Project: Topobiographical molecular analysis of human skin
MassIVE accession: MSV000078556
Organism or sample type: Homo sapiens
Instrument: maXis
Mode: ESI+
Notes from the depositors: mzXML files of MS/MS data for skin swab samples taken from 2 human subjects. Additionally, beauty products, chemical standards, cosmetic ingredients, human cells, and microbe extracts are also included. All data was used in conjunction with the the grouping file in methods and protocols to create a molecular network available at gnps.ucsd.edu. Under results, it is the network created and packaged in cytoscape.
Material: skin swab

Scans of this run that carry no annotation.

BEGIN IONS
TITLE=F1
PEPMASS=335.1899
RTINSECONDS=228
333.162 999
323.126 709
287.128 709
287.095 773
287.014 709
279.273 612
275.155 741
274.917 967
274.199 741
274.068 677
237.144 709
219.180 612
193.087 612
171.111 741
164.059 838
149.131 645
146.911 612
129.073 677
END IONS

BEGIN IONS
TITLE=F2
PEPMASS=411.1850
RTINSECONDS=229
409.233 60
305.098 45
287.055 44
240.127 45
223.083 40
218.087 106
217.085 999
161.099 52
149.100 42
111.082 40
105.033 50
END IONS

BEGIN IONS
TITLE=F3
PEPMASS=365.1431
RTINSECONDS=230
363.218 999
363.175 692
338.168 307
318.116 323
293.139 307
271.172 307
263.014 353
259.162 323
253.196 307
253.092 384
233.117 292
228.202 292
191.109 338
176.978 384
175.145 384
162.064 307
150.055 338
113.098 400
END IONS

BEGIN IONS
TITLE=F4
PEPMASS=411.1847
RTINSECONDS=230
305.060 41
235.097 44
223.082 46
218.087 173
217.084 999
END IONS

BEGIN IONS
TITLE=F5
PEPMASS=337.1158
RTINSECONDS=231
335.217 680
335.183 999
335.143 213
327.145 202
320.113 213
311.187 202
301.174 181
297.063 361
295.195 202
295.020 266
279.107 223
274.203 213
209.077 213
196.982 223
165.087 202
162.132 223
141.095 255
111.046 234
END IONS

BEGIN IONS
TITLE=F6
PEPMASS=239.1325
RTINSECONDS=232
164.080 139
163.076 999
106.038 58
105.034 512
END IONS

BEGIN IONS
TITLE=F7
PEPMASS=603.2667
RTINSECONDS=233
600.700 107
600.418 91
595.023 79
583.786 75
449.210 91
448.284 79
369.205 79
366.137 182
365.136 999
363.176 91
348.950 75
346.081 103
316.923 75
273.048 75
265.062 83
261.116 103
239.000 75
152.079 83
END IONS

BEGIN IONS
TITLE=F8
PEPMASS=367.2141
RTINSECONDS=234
367.209 338
365.236 120
365.196 154
365.138 999
347.184 68
342.073 61
320.159 68
305.202 71
275.208 58
273.114 68
272.172 77
189.075 61
175.150 77
175.074 71
155.000 68
133.088 65
131.086 68
105.070 89
END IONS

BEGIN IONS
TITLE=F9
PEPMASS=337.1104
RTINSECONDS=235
337.106 999
335.218 128
335.179 108
335.078 54
314.056 54
297.063 48
281.116 65
278.254 57
274.927 57
274.188 54
217.154 54
204.142 65
180.078 54
168.100 54
END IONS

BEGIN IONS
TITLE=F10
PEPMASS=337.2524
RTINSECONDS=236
335.205 452
335.179 999
313.148 547
297.060 452
290.101 547
277.157 500
263.169 500
263.111 524
227.122 524
216.130 524
197.010 500
184.073 452
133.097 666
119.089 500
97.025 476
END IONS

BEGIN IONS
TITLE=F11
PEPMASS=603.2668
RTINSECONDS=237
543.345 85
484.170 93
454.137 89
366.141 300
365.135 999
364.381 77
325.202 77
297.235 89
296.160 89
282.111 85
270.083 77
261.111 345
227.110 77
175.008 77
160.990 110
150.114 81
123.004 77
98.108 93
END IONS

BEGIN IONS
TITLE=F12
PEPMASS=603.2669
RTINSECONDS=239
539.196 75
515.294 66
507.292 75
434.041 72
367.133 122
366.141 157
365.136 999
349.154 78
346.118 66
289.140 88
268.088 81
261.109 323
235.992 66
222.098 63
163.114 69
149.195 66
130.078 63
127.041 69
END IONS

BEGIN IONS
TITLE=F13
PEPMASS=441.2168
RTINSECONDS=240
439.191 874
438.055 832
421.226 874
403.224 874
391.199 957
369.335 999
343.107 832
292.224 916
278.138 832
203.081 832
197.086 999
189.127 791
163.124 832
163.073 791
147.080 957
117.097 874
105.070 999
97.112 957
END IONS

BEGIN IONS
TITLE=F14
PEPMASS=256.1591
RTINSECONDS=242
239.126 132
164.080 117
163.076 999
117.090 190
105.034 202
END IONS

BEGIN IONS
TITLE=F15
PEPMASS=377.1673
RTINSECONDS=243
362.130 73
345.216 76
319.045 59
295.084 178
277.075 73
276.023 59
259.103 135
258.929 67
258.101 999
257.064 59
221.107 57
215.022 116
197.119 57
197.010 57
179.002 62
162.003 70
141.109 62
105.035 97
END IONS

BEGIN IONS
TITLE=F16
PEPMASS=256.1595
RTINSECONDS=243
239.128 72
164.079 138
163.076 999
117.092 130
105.033 149
END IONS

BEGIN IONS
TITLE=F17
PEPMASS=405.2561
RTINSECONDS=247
403.205 60
388.237 174
387.237 999
370.236 54
369.228 298
295.195 62
245.137 313
235.131 43
228.131 71
227.127 253
217.144 266
217.108 51
199.133 152
189.111 210
171.100 73
161.106 51
143.108 66
125.097 69
END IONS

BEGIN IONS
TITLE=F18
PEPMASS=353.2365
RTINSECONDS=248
351.213 999
276.235 339
244.093 392
241.092 410
237.108 339
224.139 339
214.124 446
212.087 410
195.056 357
183.135 375
160.993 357
153.002 339
130.078 339
123.082 339
111.082 339
END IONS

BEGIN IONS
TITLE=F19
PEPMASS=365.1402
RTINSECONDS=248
365.136 999
363.262 61
363.210 67
349.230 61
346.092 70
345.132 77
341.081 48
317.182 80
312.199 70
307.007 67
283.077 64
243.095 112
195.076 64
181.051 64
167.071 64
159.069 74
116.998 61
103.022 61
END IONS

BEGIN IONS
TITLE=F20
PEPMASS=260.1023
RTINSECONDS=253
260.099 999
241.135 143
203.144 158
145.025 143
137.054 180
109.065 195
END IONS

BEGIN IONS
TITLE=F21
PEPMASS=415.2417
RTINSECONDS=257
397.220 463
387.198 252
282.104 242
245.140 273
227.126 999
223.169 431
213.107 273
191.103 231
190.118 284
189.114 631
177.089 231
171.101 641
143.109 252
125.095 263
123.042 231
117.056 252
111.086 273
109.068 231
END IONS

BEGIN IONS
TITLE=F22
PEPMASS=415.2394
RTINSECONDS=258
398.233 250
397.221 378
381.228 214
316.116 193
310.693 185
307.028 157
261.108 157
243.168 157
235.131 171
227.129 999
203.138 164
189.113 228
171.103 200
150.068 157
149.097 157
125.094 371
107.085 157
101.092 157
END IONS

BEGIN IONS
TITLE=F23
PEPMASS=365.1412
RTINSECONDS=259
363.203 999
346.174 375
327.193 500
311.170 343
287.125 359
279.120 343
261.109 531
260.117 328
250.089 578
243.101 343
237.098 406
231.106 468
223.105 421
216.075 421
209.106 328
180.863 343
163.081 421
137.095 312
END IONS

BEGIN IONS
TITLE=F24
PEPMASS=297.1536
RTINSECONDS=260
295.149 42
281.056 44
276.087 42
275.265 68
258.255 70
257.248 124
246.150 42
232.107 44
216.007 44
213.089 42
180.059 42
149.987 44
139.113 42
133.064 233
129.985 44
108.053 130
107.050 999
93.070 42
END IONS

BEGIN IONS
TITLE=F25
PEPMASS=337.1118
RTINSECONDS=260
335.289 564
335.215 999
335.176 436
311.180 512
266.206 538
256.140 615
221.151 487
189.110 564
132.985 512
128.985 538
END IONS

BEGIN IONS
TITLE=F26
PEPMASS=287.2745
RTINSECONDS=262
283.113 50
275.079 43
271.244 90
270.240 291
269.254 43
269.192 52
246.037 47
235.206 54
229.221 52
227.219 190
226.260 47
226.216 999
217.196 47
181.155 45
155.107 43
122.067 56
115.073 45
89.078 50
END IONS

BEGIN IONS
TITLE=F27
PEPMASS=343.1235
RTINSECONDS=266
341.279 214
341.180 156
328.091 329
313.073 635
291.202 214
289.163 156
285.075 237
270.054 266
199.025 185
181.013 300
171.033 260
164.082 318
163.076 999
153.017 797
135.047 231
133.062 335
125.025 185
105.034 532
END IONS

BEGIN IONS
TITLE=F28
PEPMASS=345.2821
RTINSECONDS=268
343.113 45
299.267 54
227.220 246
226.217 999
163.073 55
105.033 73
END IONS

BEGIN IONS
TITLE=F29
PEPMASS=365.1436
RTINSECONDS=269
357.243 799
344.220 759
305.122 759
295.872 999
293.143 839
249.145 679
243.134 799
243.109 559
225.128 879
203.183 959
201.162 919
183.106 959
163.045 839
161.099 759
153.088 959
146.016 799
125.059 919
124.970 759
END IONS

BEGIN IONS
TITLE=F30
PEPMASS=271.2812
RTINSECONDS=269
260.155 55
255.247 55
254.246 225
247.093 55
243.093 55
242.248 55
241.234 182
240.233 999
235.128 47
212.087 47
159.134 52
133.088 57
110.975 47
97.991 47
END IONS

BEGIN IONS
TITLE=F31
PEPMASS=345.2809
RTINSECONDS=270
227.221 178
226.216 999
163.076 116
105.034 92
END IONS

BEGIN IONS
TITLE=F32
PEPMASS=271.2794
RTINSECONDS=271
259.089 75
255.253 48
255.171 60
254.247 272
248.100 63
241.236 230
240.233 999
240.197 54
233.157 60
195.169 60
167.112 84
153.125 63
145.100 57
END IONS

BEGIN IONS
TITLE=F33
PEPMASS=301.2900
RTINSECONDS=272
261.064 68
258.251 42
257.762 44
257.239 50
254.246 114
245.078 46
243.071 40
241.236 136
240.232 999
235.189 46
189.121 46
138.048 42
END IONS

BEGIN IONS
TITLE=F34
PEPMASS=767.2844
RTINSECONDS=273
465.789 57
425.118 201
395.074 64
381.232 58
379.463 49
366.281 214
366.139 111
365.277 999
365.193 44
365.136 290
343.303 157
308.278 51
307.269 148
262.215 164
251.159 53
240.232 141
221.110 42
210.119 58
END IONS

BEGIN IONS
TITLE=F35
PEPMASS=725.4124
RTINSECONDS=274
649.280 59
533.899 62
429.195 59
365.275 193
363.201 59
343.294 144
325.205 69
324.276 322
323.266 999
321.217 149
307.278 69
262.211 191
240.232 72
207.116 55
206.154 94
191.114 59
141.083 72
137.060 57
END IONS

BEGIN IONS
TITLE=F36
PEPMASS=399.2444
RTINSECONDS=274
355.082 448
330.072 448
325.068 500
311.058 448
310.047 448
299.057 775
297.072 551
284.070 551
282.053 672
269.047 757
259.059 999
256.066 534
229.049 413
227.126 551
211.080 620
176.019 465
155.112 500
111.079 448
END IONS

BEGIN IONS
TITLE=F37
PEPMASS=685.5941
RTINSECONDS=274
407.246 76
365.275 104
362.262 68
359.158 110
345.299 76
344.295 146
343.295 999
343.165 70
288.298 110
241.237 326
240.233 993
227.059 79
223.157 65
220.144 68
176.109 73
133.097 82
113.856 65
109.102 65
END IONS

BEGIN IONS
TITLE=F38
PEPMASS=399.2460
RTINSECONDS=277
388.112 457
373.090 585
358.070 442
345.102 357
330.070 457
327.087 542
313.074 542
301.074 557
259.050 599
253.072 357
227.127 999
197.136 385
192.885 357
189.050 414
183.031 642
165.057 371
149.025 342
123.007 357
END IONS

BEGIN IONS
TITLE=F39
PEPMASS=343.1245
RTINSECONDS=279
341.194 124
313.072 227
309.081 135
297.070 145
285.079 184
279.065 152
267.065 174
266.059 149
256.074 305
253.086 131
242.061 283
241.237 152
240.232 723
239.072 138
163.075 999
153.017 382
133.065 124
105.033 230
END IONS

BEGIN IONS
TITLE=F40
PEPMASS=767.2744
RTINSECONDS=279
587.683 95
426.118 315
425.226 84
425.120 897
410.091 124
396.078 157
395.073 380
366.138 227
365.213 110
365.137 999
365.098 695
363.236 88
361.193 84
345.708 91
335.051 110
301.807 84
219.104 95
201.131 84
END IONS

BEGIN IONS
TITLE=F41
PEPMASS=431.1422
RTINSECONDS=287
429.260 402
418.126 721
403.101 500
373.057 444
371.074 680
357.064 694
355.047 569
345.061 999
341.070 583
329.067 638
327.050 583
317.065 624
300.052 402
289.078 430
287.053 402
271.059 721
233.088 430
183.031 555
END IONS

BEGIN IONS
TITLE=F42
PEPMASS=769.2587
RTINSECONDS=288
510.099 74
495.292 63
477.921 63
457.146 63
456.139 150
455.128 614
449.252 61
440.107 96
433.780 71
426.091 91
425.082 89
382.069 61
339.110 104
338.107 340
337.105 999
335.221 350
334.231 63
334.205 109
END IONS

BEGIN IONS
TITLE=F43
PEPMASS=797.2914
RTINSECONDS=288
756.350 49
601.051 51
595.318 47
579.011 53
573.128 51
525.043 49
456.134 160
455.128 316
440.105 82
425.076 73
388.749 56
367.139 85
366.144 158
365.136 999
302.188 47
249.222 58
164.914 45
105.074 45
END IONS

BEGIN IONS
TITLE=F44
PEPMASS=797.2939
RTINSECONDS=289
723.638 64
569.607 75
455.134 267
440.113 93
425.082 122
366.142 200
365.227 90
365.194 93
365.138 999
314.856 90
281.140 64
274.990 58
251.125 58
245.137 67
219.101 58
195.134 61
173.133 61
125.059 73
END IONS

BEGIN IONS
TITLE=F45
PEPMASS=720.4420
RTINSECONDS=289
455.133 47
436.153 42
434.150 154
433.150 972
417.119 41
404.106 115
403.104 414
360.090 47
354.073 50
290.305 57
289.294 153
288.290 999
271.280 44
270.283 47
106.086 94
END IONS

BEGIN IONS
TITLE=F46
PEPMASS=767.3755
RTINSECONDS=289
732.360 85
701.403 120
481.505 82
465.228 73
461.296 76
457.139 76
456.129 231
455.130 379
338.107 193
337.104 547
336.225 237
335.219 999
288.288 107
210.125 70
184.065 73
178.102 79
133.104 70
131.086 73
END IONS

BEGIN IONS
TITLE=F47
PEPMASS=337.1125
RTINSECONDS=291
335.227 555
335.190 481
334.289 703
319.110 518
295.086 703
288.234 814
277.173 740
250.099 999
232.065 888
219.076 703
209.146 703
174.932 925
170.994 777
139.111 740
133.104 703
END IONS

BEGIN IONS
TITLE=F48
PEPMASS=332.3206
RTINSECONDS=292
332.316 999
330.233 70
297.197 131
281.110 67
280.257 62
279.093 67
271.146 62
270.276 92
265.895 67
253.003 70
233.223 106
205.075 64
153.093 67
150.062 78
149.060 389
127.102 70
121.104 76
105.031 87
END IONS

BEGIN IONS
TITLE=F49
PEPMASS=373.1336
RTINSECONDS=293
373.128 999
344.076 82
343.077 105
306.046 72
300.064 122
299.056 112
296.068 135
294.205 79
285.039 89
240.080 69
232.132 69
231.100 69
226.068 125
211.066 66
207.047 102
206.201 79
167.065 66
108.145 85
END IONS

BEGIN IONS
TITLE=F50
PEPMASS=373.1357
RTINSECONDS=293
358.099 666
343.084 666
339.086 511
323.051 733
303.000 511
300.073 755
299.053 999
296.067 821
285.041 755
264.170 533
254.060 533
240.077 511
201.063 733
194.108 488
171.082 511
149.061 777
117.097 622
101.102 488
END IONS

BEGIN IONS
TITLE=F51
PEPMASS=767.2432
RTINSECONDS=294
397.114 69
396.112 301
395.112 999
365.065 173
END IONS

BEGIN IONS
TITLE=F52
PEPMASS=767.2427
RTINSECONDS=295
396.114 243
395.110 999
380.089 42
366.068 48
365.064 168
END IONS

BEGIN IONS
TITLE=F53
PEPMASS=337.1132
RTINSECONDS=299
335.221 999
285.091 238
280.740 250
277.154 309
221.151 285
163.116 226
123.075 226
121.100 226
107.072 238
END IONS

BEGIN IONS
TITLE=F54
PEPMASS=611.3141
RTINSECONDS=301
609.315 967
609.258 935
608.331 838
555.297 806
512.797 935
475.299 999
475.109 741
427.241 935
401.206 741
367.257 709
365.135 870
343.177 741
321.210 709
266.141 773
189.154 709
189.129 709
177.127 709
147.048 709
END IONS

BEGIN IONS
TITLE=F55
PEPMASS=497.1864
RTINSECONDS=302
495.229 481
455.129 740
387.248 703
363.205 740
335.672 814
257.182 925
235.131 703
231.136 777
203.095 814
177.095 740
173.127 777
167.109 999
127.135 740
END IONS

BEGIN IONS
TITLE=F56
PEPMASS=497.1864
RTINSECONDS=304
495.451 645
495.290 709
464.312 645
461.240 773
377.298 742
373.258 645
351.241 742
337.119 999
277.227 645
277.066 645
251.122 870
209.119 645
163.114 773
155.102 806
135.079 612
126.091 677
121.069 806
117.071 709
END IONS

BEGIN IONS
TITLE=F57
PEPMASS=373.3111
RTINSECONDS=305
256.250 43
255.252 121
254.248 999
187.133 44
END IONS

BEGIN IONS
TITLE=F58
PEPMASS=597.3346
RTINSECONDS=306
595.425 200
595.344 999
559.347 248
507.355 209
495.212 257
432.170 209
405.270 190
324.066 190
313.109 248
291.114 219
267.158 209
245.072 190
227.125 190
213.999 181
209.109 190
153.092 190
125.096 200
119.089 200
END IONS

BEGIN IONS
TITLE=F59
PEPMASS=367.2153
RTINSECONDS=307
365.226 45
365.194 72
365.136 999
364.973 72
363.944 65
345.194 65
325.891 79
245.081 69
243.102 86
223.095 76
213.171 79
163.073 69
153.092 76
145.097 72
145.073 103
135.012 83
125.097 69
END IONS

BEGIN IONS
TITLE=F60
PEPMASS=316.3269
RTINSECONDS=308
314.326 272
282.276 348
275.135 393
269.265 288
263.238 212
257.150 333
203.121 288
194.075 363
167.142 363
150.062 257
149.134 288
149.063 938
109.105 333
107.087 348
106.089 303
106.034 288
105.034 999
93.083 318
END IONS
